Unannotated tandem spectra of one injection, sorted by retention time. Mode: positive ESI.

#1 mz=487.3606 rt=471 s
#;Ion m/z;Abundance
1;487.361;100
2;186.893;10
3;202.108;10
4;375.953;9
5;316.817;9
6;337.022;8
7;280.871;8
8;206.955;8
9;255.082;8
10;319.278;8
11;256.092;8
12;109.104;8
13;176.072;8
14;192.958;8
15;142.967;7
16;234.981;7
17;409.104;7
18;321.195;7
19;164.925;6
20;172.997;6
21;303.920;6
22;343.222;6
23;184.976;6
24;214.102;6
25;270.115;6
26;162.053;6
27;382.048;6
28;270.988;6
29;244.843;5
30;433.340;5
31;276.130;5
32;311.248;5
33;322.055;5
34;245.191;5
35;364.926;5
36;148.031;4

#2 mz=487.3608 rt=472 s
#;Ion m/z;Abundance
1;487.362;100
2;316.184;13
3;356.270;11
4;390.982;11
5;157.076;10
6;243.026;10
7;311.957;10
8;203.103;9
9;190.034;9
10;162.955;9
11;96.921;9
12;341.276;8
13;301.968;8
14;468.411;8
15;176.069;7
16;84.040;7
17;202.116;7
18;357.149;7
19;442.036;7
20;265.952;6
21;281.117;6
22;283.157;6
23;125.057;6
24;220.954;6
25;233.041;6
26;406.743;6
27;274.112;6
28;484.465;6
29;292.254;6
30;345.044;6
31;437.018;6
32;239.085;6
33;190.925;5
34;316.853;5
35;413.171;5
36;447.802;5

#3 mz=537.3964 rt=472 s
#;Ion m/z;Abundance
1;340.321;100
2;283.264;16
3;135.021;11
4;178.220;10
5;282.281;10
6;359.207;9
7;300.298;9
8;366.334;9
9;138.910;9
10;318.146;9
11;347.044;9
12;537.394;9
13;413.365;8
14;267.026;8
15;406.013;8
16;306.953;8
17;425.960;8
18;123.113;8
19;135.004;7
20;458.376;7
21;466.245;7
22;284.259;7
23;468.372;7
24;102.094;7
25;288.025;7
26;500.211;7
27;109.102;6
28;178.903;6
29;198.924;6
30;283.301;6
31;308.917;6
32;520.287;6
33;309.973;6
34;500.140;6
35;341.328;5
36;422.423;5

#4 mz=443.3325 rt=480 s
#;Ion m/z;Abundance
1;443.331;100
2;340.313;21
3;341.325;20
4;254.846;15
5;369.362;14
6;158.108;14
7;283.251;13
8;243.975;13
9;210.054;12
10;180.021;12
11;284.271;11
12;140.063;11
13;283.276;10
14;204.061;10
15;196.987;9
16;250.803;9
17;286.935;9
18;184.978;8
19;195.943;8
20;310.858;8
21;149.019;8
22;271.088;7
23;352.221;7
24;353.210;7
25;441.015;6
26;300.273;6
27;376.071;6
28;299.162;5

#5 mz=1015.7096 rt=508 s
#;Ion m/z;Abundance
1;685.432;100
2;686.436;90
3;519.263;14
4;684.190;12
5;687.440;11
6;157.128;10
7;687.584;10
8;352.725;10
9;429.660;10
10;600.006;10
11;235.105;9
12;685.543;8
13;389.175;8
14;955.552;8
15;312.037;8
16;639.254;8
17;687.223;7
18;400.249;7
19;497.284;7
20;678.917;7
21;354.264;7
22;355.261;7
23;629.773;7
24;685.292;7
25;583.291;7
26;735.234;7
27;356.014;7
28;701.409;7
29;463.372;6
30;831.809;6
31;997.086;6
32;353.269;6
33;656.633;6
34;491.485;6
35;643.314;6
36;650.043;6

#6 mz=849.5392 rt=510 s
#;Ion m/z;Abundance
1;519.257;100
2;520.259;48
3;353.268;21
4;409.252;20
5;465.362;19
6;135.011;18
7;87.044;16
8;514.900;13
9;519.353;12
10;162.057;11
11;355.996;11
12;362.836;11
13;481.995;11
14;521.185;11
15;378.334;10
16;522.270;10
17;638.941;10
18;467.357;9
19;328.785;9
20;390.871;9
21;419.872;9
22;132.984;9
23;378.307;9
24;503.265;9
25;719.472;9
26;724.429;9
27;177.113;9
28;569.357;9
29;714.979;9
30;521.017;9
31;808.011;9
32;239.238;8
33;242.280;8
34;712.414;8
35;436.773;8
36;140.973;8

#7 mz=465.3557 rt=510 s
#;Ion m/z;Abundance
1;465.355;100
2;311.293;33
3;368.351;27
4;102.091;15
5;328.319;13
6;184.944;10
7;135.000;10
8;353.232;8
9;368.417;8
10;460.054;8
11;133.103;7
12;136.074;6
13;128.108;6
14;167.153;6
15;98.128;5
16;369.361;5
17;165.035;5
18;318.171;5
19;314.666;5
20;311.340;5
21;115.963;4
22;315.068;4
23;463.112;4
24;160.075;4
25;412.383;4
26;272.124;4
27;387.253;4
28;462.873;4
29;265.272;4
30;383.323;4
31;86.094;4
32;239.242;4
33;381.388;3
34;151.971;3
35;239.150;3
36;310.305;3

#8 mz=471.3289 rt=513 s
#;Ion m/z;Abundance
1;471.327;100
2;311.296;55
3;251.049;34
4;102.091;20
5;469.436;18
6;368.352;17
7;369.350;17
8;468.436;16
9;469.311;14
10;368.110;13
11;330.334;12
12;363.175;12
13;362.748;12
14;373.400;11
15;166.090;11
16;165.116;11
17;227.184;11
18;307.066;11
19;329.326;11
20;354.284;11
21;303.696;10
22;436.127;10
23;185.189;10
24;264.966;10
25;328.312;9
26;302.983;9
27;368.413;9
28;429.275;9
29;165.082;9
30;307.115;9
31;327.246;8
32;213.012;8
33;215.044;8
34;306.123;8
35;356.986;8
36;370.361;8

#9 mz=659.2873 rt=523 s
#;Ion m/z;Abundance
1;659.288;100
2;551.328;17
3;583.252;10
4;495.274;9
5;639.293;8
6;136.062;8
7;591.410;7
8;210.081;7
9;363.162;7
10;410.854;6
11;184.895;6
12;211.110;6
13;267.162;6
14;523.479;6
15;453.058;6
16;657.200;6
17;525.177;6
18;496.273;5
19;238.916;5
20;657.418;5
21;393.072;5
22;421.165;5
23;619.178;5
24;588.141;5
25;607.372;5
26;140.070;5
27;470.749;5
28;647.406;5
29;582.255;4
30;592.493;4
31;638.313;4
32;284.819;4
33;357.149;4
34;584.291;4
35;656.695;4
36;175.036;4

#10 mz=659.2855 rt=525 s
#;Ion m/z;Abundance
1;659.288;100
2;495.272;16
3;551.326;15
4;583.246;11
5;607.389;11
6;302.859;11
7;224.067;10
8;210.054;10
9;381.340;10
10;418.016;10
11;581.223;10
12;329.990;10
13;657.372;10
14;582.252;10
15;582.288;10
16;501.505;9
17;284.852;9
18;653.972;9
19;420.728;9
20;506.986;9
21;217.117;8
22;473.318;8
23;320.860;8
24;336.857;8
25;350.302;8
26;184.892;8
27;285.241;8
28;307.171;8
29;339.152;8
30;339.973;8
31;384.787;8
32;496.252;8
33;551.404;8
34;656.414;8
35;391.166;8
36;413.816;7

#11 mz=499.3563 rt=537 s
#;Ion m/z;Abundance
1;499.360;100
2;443.207;14
3;148.927;13
4;382.203;13
5;465.365;13
6;368.817;11
7;442.320;11
8;160.077;10
9;301.146;10
10;373.159;10
11;164.925;9
12;497.507;9
13;205.162;9
14;343.015;9
15;188.112;9
16;265.177;8
17;335.218;8
18;241.041;7
19;285.245;7
20;492.650;7
21;496.341;7
22;226.963;6
23;457.282;6

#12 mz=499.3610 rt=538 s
#;Ion m/z;Abundance
1;499.359;100
2;335.223;16
3;284.912;13
4;213.111;13
5;497.274;12
6;140.975;12
7;158.967;11
8;458.064;11
9;108.093;11
10;484.402;10
11;388.767;9
12;90.975;9
13;213.950;9
14;484.284;9
15;255.151;8
16;492.411;8
17;308.165;7
18;218.123;7
19;361.992;7
20;446.241;7
21;185.915;7
22;496.828;7
23;234.107;7
24;387.326;6
25;347.796;6
26;359.232;6
27;375.177;6
28;461.325;6
29;284.158;5
30;330.976;5
31;414.792;5

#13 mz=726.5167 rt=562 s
#;Ion m/z;Abundance
1;685.435;100
2;686.445;43
3;687.435;17
4;120.965;15
5;686.531;13
6;685.535;13
7;284.818;11
8;215.141;11
9;95.087;10
10;117.088;10
11;157.100;10
12;140.961;10
13;351.315;10
14;657.565;10
15;582.580;9
16;381.291;9
17;562.343;9
18;299.960;9
19;692.602;9
20;519.257;8
21;663.436;8
22;685.587;8
23;138.073;8
24;374.881;8
25;203.117;7
26;226.965;7
27;518.999;7
28;557.029;7
29;584.650;7
30;368.744;7
31;408.311;7
32;600.123;7
33;134.981;7
34;186.124;7
35;204.127;7
36;437.308;7

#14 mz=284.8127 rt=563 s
#;Ion m/z;Abundance
1;186.057;100
2;175.063;40
3;146.058;32
4;188.070;32
5;147.068;26
6;174.054;21
7;189.083;17
8;119.074;16
9;144.136;15
10;79.025;15
11;104.045;14
12;217.099;13
13;130.063;12
14;238.083;12
15;160.072;12
16;200.077;12
17;226.145;12
18;64.937;11
19;214.119;10
20;186.091;9
21;138.056;9
22;215.068;9
23;202.083;9
24;149.126;9
25;187.050;9
26;174.001;8
27;213.081;8
28;198.108;8
29;134.093;8
30;176.074;7
31;228.898;7

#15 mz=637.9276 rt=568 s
#;Ion m/z;Abundance
1;117.090;100
2;200.113;94
3;87.046;79
4;203.129;57
5;633.219;55
6;175.131;52
7;229.135;50
8;287.181;49
9;319.209;46
10;361.039;46
11;179.123;42
12;237.106;42
13;226.947;41
14;260.866;41
15;145.080;40
16;224.179;39
17;435.933;39
18;233.172;38
19;407.303;38
20;479.836;38
21;106.965;37
22;197.155;37
23;261.175;37
24;334.159;37
25;476.025;37
26;202.902;36
27;483.313;35
28;291.217;34
29;293.277;34
30;635.472;34
31;637.929;34
32;573.346;34
33;617.530;33
34;361.239;32

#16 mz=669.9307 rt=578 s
#;Ion m/z;Abundance
1;669.926;100
2;255.156;65
3;200.118;64
4;203.131;50
5;146.112;44
6;465.209;40
7;641.414;35
8;280.147;32
9;185.124;31
10;235.154;31
11;467.162;29
12;88.047;29
13;450.395;28
14;157.083;27
15;169.132;27
16;175.128;27
17;527.319;27
18;115.073;27
19;539.314;27
20;631.424;27
21;285.906;26
22;389.390;26
23;456.308;26
24;229.143;26
25;501.464;25
26;117.102;25
27;295.265;24
28;326.212;24
29;242.291;23
30;265.209;23
31;389.253;23
32;667.476;23
33;208.946;23
34;613.357;23
35;667.553;23
36;556.024;22

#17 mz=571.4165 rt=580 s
#;Ion m/z;Abundance
1;571.416;100
2;149.094;10
3;405.703;10
4;257.072;10
5;443.193;9
6;383.287;9
7;97.030;9
8;288.956;8
9;527.346;8
10;235.062;8
11;227.205;8
12;284.811;8
13;296.910;8
14;568.435;8
15;142.938;7
16;509.369;7
17;261.306;7
18;551.356;7
19;316.119;7
20;485.080;7
21;269.232;7
22;342.775;7
23;238.141;7
24;530.995;6
25;556.446;6
26;201.954;6
27;296.205;6
28;387.275;6
29;366.087;5
30;371.175;5
31;569.364;5
32;467.295;5
33;488.048;5
34;512.299;5
35;568.568;5
36;493.359;5

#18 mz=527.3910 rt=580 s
#;Ion m/z;Abundance
1;527.391;100
2;255.186;5
3;102.093;4
4;181.073;4
5;283.169;4
6;272.244;4
7;487.328;4
8;492.278;4
9;184.888;4
10;525.406;3
11;286.955;3
12;181.020;3
13;269.261;3
14;524.752;3
15;525.326;3
16;201.133;3
17;231.183;3
18;363.157;3
19;364.826;3
20;525.285;3
21;467.381;3
22;330.202;3
23;162.901;3
24;242.846;3
25;425.409;3
26;388.904;2
27;489.323;2
28;445.120;2
29;209.127;2
30;367.290;2
31;495.423;2
32;405.659;2
33;523.837;2

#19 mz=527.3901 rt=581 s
#;Ion m/z;Abundance
1;527.391;100
2;464.429;6
3;525.325;6
4;177.115;5
5;80.954;5
6;267.152;5
7;314.024;5
8;243.117;5
9;363.180;5
10;255.148;5
11;307.101;5
12;415.030;5
13;503.362;5
14;190.900;5
15;368.358;5
16;462.251;5
17;243.171;5
18;407.781;5
19;331.942;4
20;399.275;4
21;296.205;4
22;183.155;4
23;416.465;4
24;184.890;4
25;486.272;4
26;268.238;4
27;507.407;4
28;195.098;4
29;306.152;4
30;525.281;4
31;485.343;4
32;143.038;4
33;245.262;4
34;104.955;4
35;275.132;4
36;305.171;4

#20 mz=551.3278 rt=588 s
#;Ion m/z;Abundance
1;551.329;100
2;391.277;19
3;449.296;12
4;536.435;12
5;298.345;12
6;315.107;12
7;100.115;12
8;335.233;11
9;513.390;11
10;457.329;10
11;489.250;10
12;263.174;10
13;342.254;10
14;184.891;10
15;245.167;10
16;164.104;9
17;268.304;9
18;549.381;9
19;503.364;9
20;146.911;8
21;216.924;8
22;296.261;7
23;434.325;7
24;183.939;7
25;236.131;7
26;321.323;7
27;349.325;7
28;408.248;7
29;220.957;7
30;365.895;7
31;484.224;7
32;303.165;7
33;447.385;7
34;381.302;7

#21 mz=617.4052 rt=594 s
#;Ion m/z;Abundance
1;617.410;100
2;615.580;31
3;284.817;25
4;177.133;20
5;108.088;18
6;111.116;18
7;294.211;18
8;518.980;18
9;614.365;17
10;157.126;15
11;213.105;15
12;614.481;15
13;562.546;15
14;383.996;14
15;543.047;14
16;547.424;13
17;491.300;13
18;571.906;13
19;615.477;13
20;251.122;13
21;545.356;13
22;413.274;12
23;315.293;12
24;365.959;12
25;574.857;12
26;313.267;12
27;346.873;12
28;344.769;11
29;597.438;11
30;286.996;11
31;615.265;11
32;615.434;11
33;303.230;11
34;412.846;11
35;425.311;11
36;599.456;11

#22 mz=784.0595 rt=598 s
#;Ion m/z;Abundance
1;186.123;100
2;117.092;96
3;124.086;88
4;215.142;81
5;216.159;53
6;273.180;52
7;214.139;38
8;175.132;38
9;233.210;38
10;244.167;37
11;365.217;37
12;233.173;36
13;216.920;35
14;258.165;34
15;345.212;33
16;87.042;33
17;195.006;33
18;360.744;33
19;750.538;33
20;225.112;32
21;295.853;32
22;715.551;32
23;386.782;31
24;358.814;31
25;480.354;31
26;664.443;31
27;782.555;30
28;56.978;29
29;588.925;29
30;698.955;29
31;157.117;28
32;393.291;28
33;522.982;28
34;767.329;28
35;545.351;27
36;618.582;27

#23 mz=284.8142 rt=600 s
#;Ion m/z;Abundance
1;186.055;100
2;175.063;71
3;146.062;42
4;187.057;21
5;188.075;20
6;214.084;19
7;147.066;17
8;202.088;13
9;132.049;12
10;189.083;10
11;64.056;10
12;173.056;10
13;184.076;10
14;158.061;9
15;104.051;9
16;174.054;9
17;200.068;9
18;128.056;9
19;170.059;8
20;223.092;8
21;195.101;8
22;201.076;8
23;226.086;8
24;149.022;7
25;199.058;7
26;81.110;7
27;161.049;6
28;147.041;6
29;141.975;5
30;244.127;5
31;175.897;4

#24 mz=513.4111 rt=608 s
#;Ion m/z;Abundance
1;513.411;100
2;407.111;15
3;231.782;13
4;283.257;13
5;213.140;12
6;483.891;12
7;179.113;12
8;347.803;11
9;256.105;11
10;457.273;11
11;224.895;11
12;345.156;11
13;375.794;10
14;475.301;10
15;184.887;10
16;256.260;10
17;262.188;10
18;316.827;10
19;469.311;10
20;242.846;10
21;427.314;10
22;291.904;9
23;511.415;9
24;56.077;9
25;208.878;9
26;175.047;9
27;344.327;9
28;335.214;8
29;424.803;8
30;185.893;8
31;311.960;8
32;210.054;8
33;247.171;8
34;157.083;7
35;303.230;7
36;354.804;7

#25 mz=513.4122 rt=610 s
#;Ion m/z;Abundance
1;513.413;100
2;511.401;8
3;403.341;7
4;137.037;7
5;240.852;6
6;175.030;6
7;397.018;6
8;510.542;6
9;346.977;6
10;311.303;6
11;401.212;6
12;473.280;6
13;511.432;6
14;511.526;6
15;256.254;5
16;318.798;5
17;457.354;5
18;95.084;5
19;336.798;5
20;510.312;5
21;331.812;5
22;469.245;5
23;209.070;5
24;330.810;5
25;342.772;5
26;341.103;4
27;413.356;4
28;464.203;4
29;469.322;4
30;182.889;4
31;290.293;4
32;389.418;4
33;283.265;4
34;466.407;4
35;333.135;4
36;158.957;4

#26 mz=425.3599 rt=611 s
#;Ion m/z;Abundance
1;425.360;100
2;403.270;18
3;190.917;17
4;341.342;16
5;199.002;16
6;175.060;14
7;161.019;13
8;184.884;13
9;285.114;13
10;166.014;12
11;134.096;12
12;157.078;12
13;407.304;11
14;225.002;11
15;407.801;10
16;357.141;9
17;371.165;8
18;284.805;8
19;396.330;8
20;406.181;7
21;176.069;6
22;339.347;5

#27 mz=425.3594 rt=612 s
#;Ion m/z;Abundance
1;425.358;100
2;201.173;12
3;184.895;10
4;169.888;10
5;376.121;10
6;175.034;8
7;199.135;8
8;207.203;7
9;353.009;7
10;289.136;7
11;357.141;6
12;91.053;5
13;358.160;5
14;410.346;5
15;384.308;4
16;422.218;4
17;176.225;3

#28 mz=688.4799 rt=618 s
#;Ion m/z;Abundance
1;688.478;100
2;628.456;34
3;686.441;26
4;251.094;18
5;685.438;15
6;630.403;15
7;284.814;14
8;143.893;14
9;516.332;13
10;158.957;13
11;203.130;13
12;120.007;12
13;424.280;12
14;627.462;12
15;117.095;12
16;164.038;12
17;308.141;12
18;242.122;11
19;107.132;11
20;199.129;11
21;378.830;11
22;563.576;11
23;354.794;11
24;412.848;11
25;278.291;11
26;621.426;10
27;626.428;10
28;238.145;10
29;300.809;10
30;617.503;10
31;255.164;10
32;382.857;10
33;138.910;10
34;289.119;10
35;293.196;10
36;517.324;10

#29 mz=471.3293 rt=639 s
#;Ion m/z;Abundance
1;471.327;100
2;132.991;28
3;347.261;16
4;363.172;15
5;469.393;15
6;232.964;14
7;428.387;14
8;346.791;13
9;259.107;13
10;386.997;13
11;309.206;13
12;329.166;12
13;427.281;12
14;341.213;12
15;123.042;12
16;315.173;12
17;261.252;12
18;268.844;12
19;176.063;11
20;307.101;11
21;365.122;11
22;176.098;10
23;429.275;10
24;462.798;10
25;425.266;10
26;468.198;10
27;344.205;9
28;389.363;9
29;274.806;9
30;324.076;9
31;336.945;9
32;284.811;8
33;184.889;8
34;311.973;8
35;428.284;8
36;469.345;8

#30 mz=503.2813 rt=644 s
#;Ion m/z;Abundance
1;503.282;100
2;181.946;21
3;320.862;19
4;132.988;16
5;208.895;14
6;143.083;14
7;176.063;13
8;248.836;12
9;457.275;12
10;137.072;12
11;371.163;12
12;162.049;12
13;285.159;12
14;184.888;11
15;437.194;11
16;250.888;11
17;346.785;11
18;252.880;11
19;318.183;11
20;411.291;11
21;465.345;11
22;235.147;11
23;455.331;11
24;284.817;10
25;357.192;10
26;397.988;10
27;463.379;10
28;485.341;10
29;158.964;9
30;175.033;9
31;399.236;9
32;461.383;9
33;226.878;9
34;331.337;9
35;366.022;9
36;324.830;8

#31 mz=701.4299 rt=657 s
#;Ion m/z;Abundance
1;701.434;100
2;226.952;9
3;645.359;7
4;681.468;7
5;698.951;7
6;176.067;6
7;135.009;6
8;589.310;6
9;646.374;6
10;647.481;6
11;147.010;6
12;218.922;6
13;281.300;6
14;322.200;6
15;200.136;6
16;227.970;6
17;185.114;5
18;243.280;5
19;284.952;5
20;351.725;5
21;634.416;5
22;647.380;5
23;313.693;5
24;634.471;5
25;140.070;5
26;157.128;5
27;364.891;5
28;420.960;5
29;637.462;5
30;246.962;5
31;206.900;5
32;295.190;5
33;117.093;5
34;120.960;5
35;176.993;5
36;317.185;5

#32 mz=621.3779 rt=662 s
#;Ion m/z;Abundance
1;619.367;100
2;313.178;31
3;617.907;28
4;573.362;27
5;619.427;24
6;553.388;24
7;618.910;23
8;216.924;21
9;283.284;20
10;520.563;20
11;272.961;18
12;313.285;18
13;148.036;18
14;348.920;18
15;80.947;18
16;176.064;18
17;367.318;18
18;471.366;18
19;352.800;17
20;284.828;17
21;618.426;16
22;491.332;16
23;218.922;16
24;249.122;16
25;606.976;16
26;211.099;16
27;238.949;15
28;81.869;14
29;285.816;14
30;399.319;14
31;415.233;14
32;575.368;14
33;387.366;14
34;523.438;14
35;90.971;13
36;203.061;13

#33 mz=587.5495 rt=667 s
#;Ion m/z;Abundance
1;587.550;100
2;226.957;14
3;176.065;8
4;216.924;6
5;80.948;6
6;204.980;6
7;563.477;5
8;329.193;5
9;133.000;5
10;456.378;5
11;217.927;5
12;107.971;5
13;337.264;5
14;354.884;5
15;537.288;5
16;218.927;5
17;383.110;5
18;90.979;5
19;189.815;5
20;451.309;5
21;190.012;5
22;284.836;5
23;186.125;4
24;210.049;4
25;273.165;4
26;117.090;4
27;301.333;4
28;517.205;4
29;576.997;4
30;337.969;4
31;407.068;4
32;289.099;4
33;337.081;4
34;162.052;4
35;331.209;4
36;370.270;4

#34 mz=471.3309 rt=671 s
#;Ion m/z;Abundance
1;471.326;100
2;232.983;19
3;469.386;15
4;226.218;14
5;384.290;13
6;159.118;13
7;269.044;12
8;468.816;12
9;107.969;12
10;216.918;12
11;381.279;11
12;406.182;11
13;411.173;11
14;277.003;11
15;176.064;11
16;164.917;10
17;216.053;9
18;427.312;9
19;135.005;9
20;191.894;9
21;425.288;9
22;188.033;8
23;298.188;8
24;433.005;8
25;469.362;8
26;371.235;8
27;218.990;8
28;404.237;6
29;268.005;5

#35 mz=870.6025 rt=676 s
#;Ion m/z;Abundance
1;87.046;100
2;229.144;99
3;261.169;62
4;200.129;59
5;325.245;52
6;215.144;51
7;243.951;50
8;117.090;49
9;288.191;49
10;145.085;48
11;531.892;48
12;293.697;47
13;686.987;46
14;362.915;46
15;494.727;44
16;139.075;44
17;226.975;44
18;316.199;44
19;287.186;43
20;436.778;43
21;668.800;43
22;273.178;41
23;371.089;41
24;411.750;41
25;349.244;41
26;475.290;41
27;201.131;40
28;591.392;40
29;648.430;40
30;258.165;39
31;498.395;39
32;260.165;38
33;430.927;38
34;175.127;37
35;479.116;37
36;319.255;36

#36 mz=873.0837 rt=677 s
#;Ion m/z;Abundance
1;873.081;100
2;203.130;44
3;200.122;23
4;87.045;20
5;287.685;14
6;689.433;13
7;870.603;13
8;869.456;13
9;156.971;12
10;430.906;12
11;85.101;11
12;258.169;11
13;262.022;10
14;229.140;10
15;359.215;10
16;633.758;10
17;233.174;10
18;287.185;10
19;319.216;10
20;411.766;9
21;429.303;9
22;787.035;9
23;145.082;9
24;582.900;9
25;233.895;9
26;280.119;9
27;286.903;9
28;498.928;9
29;671.018;9
30;639.320;9
31;870.030;9
32;324.199;8
33;647.438;8
34;204.987;8
35;369.789;8
36;469.057;8

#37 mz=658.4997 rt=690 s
#;Ion m/z;Abundance
1;658.506;100
2;226.949;47
3;656.483;26
4;547.376;20
5;216.922;16
6;339.966;16
7;215.045;15
8;381.970;15
9;113.049;14
10;338.089;14
11;489.307;14
12;158.962;13
13;377.430;13
14;270.971;13
15;341.041;13
16;322.129;12
17;352.804;12
18;613.596;12
19;90.978;12
20;287.014;12
21;296.990;12
22;342.784;12
23;611.392;12
24;363.932;12
25;361.210;11
26;593.471;11
27;227.957;11
28;256.920;11
29;261.108;11
30;268.193;11
31;184.976;11
32;621.911;11
33;289.951;11
34;321.138;10
35;549.409;10
36;599.525;10

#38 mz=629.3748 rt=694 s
#;Ion m/z;Abundance
1;629.375;100
2;158.965;12
3;226.956;12
4;627.422;8
5;285.813;7
6;221.022;6
7;175.145;6
8;222.974;6
9;337.099;6
10;90.978;6
11;268.963;6
12;625.904;6
13;360.965;5
14;497.281;5
15;375.259;5
16;627.321;5
17;206.115;5
18;342.718;5
19;105.068;5
20;269.250;4
21;411.189;4
22;442.986;4
23;447.301;4
24;176.067;4
25;442.944;4
26;455.173;4
27;312.052;4
28;357.920;4
29;505.744;4
30;224.264;4
31;277.287;4
32;342.986;4
33;401.870;4
34;181.944;4
35;183.080;4
36;592.402;4

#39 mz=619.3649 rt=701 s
#;Ion m/z;Abundance
1;619.367;100
2;252.877;21
3;617.406;17
4;482.690;16
5;420.252;16
6;226.984;14
7;516.355;14
8;127.037;13
9;149.025;13
10;352.842;13
11;386.237;12
12;528.436;12
13;263.126;12
14;280.039;12
15;574.345;12
16;158.963;12
17;243.002;12
18;250.893;12
19;396.810;12
20;483.171;12
21;577.823;12
22;617.567;12
23;615.203;12
24;180.983;11
25;275.958;11
26;284.826;11
27;432.265;11
28;304.031;11
29;329.200;11
30;331.220;11
31;616.116;11
32;232.920;11
33;181.955;10
34;550.155;10
35;560.212;10
36;597.115;10

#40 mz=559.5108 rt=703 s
#;Ion m/z;Abundance
1;559.510;100
2;158.963;19
3;226.952;17
4;184.888;13
5;516.318;9
6;199.129;9
7;125.014;8
8;135.003;8
9;162.049;8
10;327.051;8
11;515.309;8
12;403.450;7
13;215.128;7
14;226.982;7
15;557.500;7
16;216.931;7
17;532.679;7
18;283.961;7
19;162.994;6
20;364.687;6
21;556.584;6
22;455.104;6
23;457.295;6
24;200.982;6
25;394.990;6
26;158.025;6
27;536.365;6
28;82.941;5
29;442.404;5
30;218.913;5
31;148.933;5
32;336.067;5
33;176.083;5
34;143.861;4
35;222.040;4
36;553.465;4

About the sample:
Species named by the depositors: Homo sapiens
Acquired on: maXis
Preparation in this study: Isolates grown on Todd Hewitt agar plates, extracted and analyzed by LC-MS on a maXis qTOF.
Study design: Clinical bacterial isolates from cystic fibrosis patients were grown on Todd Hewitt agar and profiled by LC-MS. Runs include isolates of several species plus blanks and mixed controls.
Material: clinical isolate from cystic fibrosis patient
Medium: Todd Hewitt agar
Title: CF Strains Todd Hewitt Agar
Repository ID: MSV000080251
